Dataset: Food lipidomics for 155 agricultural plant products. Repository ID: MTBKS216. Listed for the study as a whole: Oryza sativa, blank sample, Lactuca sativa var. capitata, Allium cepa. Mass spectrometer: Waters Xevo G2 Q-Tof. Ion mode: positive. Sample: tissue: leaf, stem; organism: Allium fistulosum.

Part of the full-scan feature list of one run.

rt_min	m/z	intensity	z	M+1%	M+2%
8.46	951.833	5.2e2	-	-	-
8.46	129.106	4.3e2	-	-	-
8.46	392.293	3.2e2	-	-	-
8.46	782.584	3.0e2	-	-	-
8.46	209.074	2.6e2	-	-	-
8.47	948.780	1.1e3	-	-	-
8.47	949.769	9.8e2	-	-	-
8.47	919.815	4.0e2	-	-	-
8.47	863.587	2.7e2	-	-	-
8.48	774.713	1.2e3	-	-	-
8.48	782.568	5.0e2	-	-	-
8.48	709.742	4.6e2	-	-	-
8.48	863.797	4.4e2	-	-	-
8.48	118.089	3.0e2	-	-	-
8.48	905.802	2.9e2	-	-	-
8.49	810.755	1.2e3	1	51	-
8.49	775.727	1.0e3	-	-	-
8.49	892.804	6.2e2	-	-	-
8.49	919.836	4.1e2	-	-	-
8.49	910.788	3.8e2	-	-	-
8.49	853.575	3.7e2	-	-	-
8.49	279.161	2.8e2	-	-	-
8.50	762.701	7.3e2	-	-	-
8.50	918.818	5.6e2	-	-	-
8.50	965.832	5.1e2	-	-	-
8.50	926.821	3.8e2	-	-	-
8.50	338.342	3.7e2	-	-	-
8.50	944.867	3.3e2	-	-	-
8.50	944.821	3.1e2	-	-	-
8.51	871.562	1.1e3	-	-	-
8.51	917.832	8.5e2	-	-	-
8.53	879.755	8.5e2	-	-	-
8.53	811.746	6.7e2	-	-	-
8.53	895.721	5.9e2	-	-	-
8.53	990.875	3.5e2	-	-	-
8.53	118.085	2.6e2	-	-	-
8.54	710.676	3.9e2	-	-	-
8.54	167.033	2.9e2	-	-	-
8.54	709.732	2.9e2	-	-	-
8.54	545.513	2.8e2	-	-	-
8.55	915.805	1.3e3	-	-	-
8.55	902.824	1.1e3	1	49	-
8.55	686.649	1.0e3	1	62	-
8.55	129.103	6.3e2	-	-	-
8.55	984.903	4.4e2	-	-	-
8.56	879.727	4.9e2	-	-	-
8.56	863.780	3.3e2	-	-	-
8.56	669.592	3.0e2	-	-	-
8.56	834.714	8.8e2	1	76	-
8.56	188.956	7.2e2	-	-	-
8.56	880.742	7.0e2	-	-	-
8.56	632.629	4.8e2	-	-	-
8.56	716.523	4.4e2	-	-	-
8.56	784.547	4.0e2	-	-	-
8.56	171.147	3.9e2	-	-	-
8.56	893.549	3.6e2	-	-	-
8.56	241.204	2.8e2	-	-	-
8.57	170.129	9.6e2	-	-	-
8.57	924.800	6.2e2	-	-	-
8.57	147.932	8.5e2	-	-	-
8.57	912.797	5.7e2	-	-	-
8.57	1036.882	1.2e3	1	46	-
8.57	149.023	9.4e2	-	-	-
8.57	392.285	5.9e2	-	-	-
8.57	758.554	3.1e2	-	-	-
8.58	190.956	1.1e3	-	-	-
8.58	914.801	5.3e2	-	-	-
8.58	838.782	4.0e2	-	-	-
8.59	959.819	1.2e3	1	71	24
8.59	944.859	3.8e2	-	-	-
8.59	863.767	3.8e2	-	-	-
8.59	945.820	3.8e2	-	-	-
8.59	921.734	3.5e2	-	-	-
8.61	871.575	1.1e3	-	-	-
8.61	731.643	5.6e2	-	-	-
8.61	710.692	5.0e2	-	-	-
8.61	906.796	3.0e2	-	-	-
8.62	147.935	9.7e2	-	-	-
8.62	149.927	8.4e2	-	-	-
8.62	710.700	3.1e2	-	-	-
8.62	971.852	3.0e2	-	-	-
8.63	905.765	1.0e3	-	-	-
8.63	396.377	8.6e2	-	-	-
8.63	837.772	5.6e2	-	-	-
8.63	695.460	3.2e2	-	-	-
8.64	188.962	8.5e2	-	-	-
8.64	960.805	7.9e2	-	-	-
8.64	836.785	7.0e2	-	-	-
8.64	171.154	4.7e2	-	-	-
8.64	825.781	3.9e2	-	-	-
8.64	783.578	3.6e2	-	-	-
8.64	907.776	2.8e2	-	-	-
8.65	708.726	7.9e2	-	-	-
8.65	967.855	6.4e2	-	-	-
8.65	691.517	3.7e2	-	-	-
8.65	784.579	3.1e2	-	-	-
8.66	217.193	4.1e2	-	-	-
8.66	1221.060	3.7e2	-	-	-
8.66	970.854	2.8e2	-	-	-
8.66	928.820	1.3e3	1	35	-
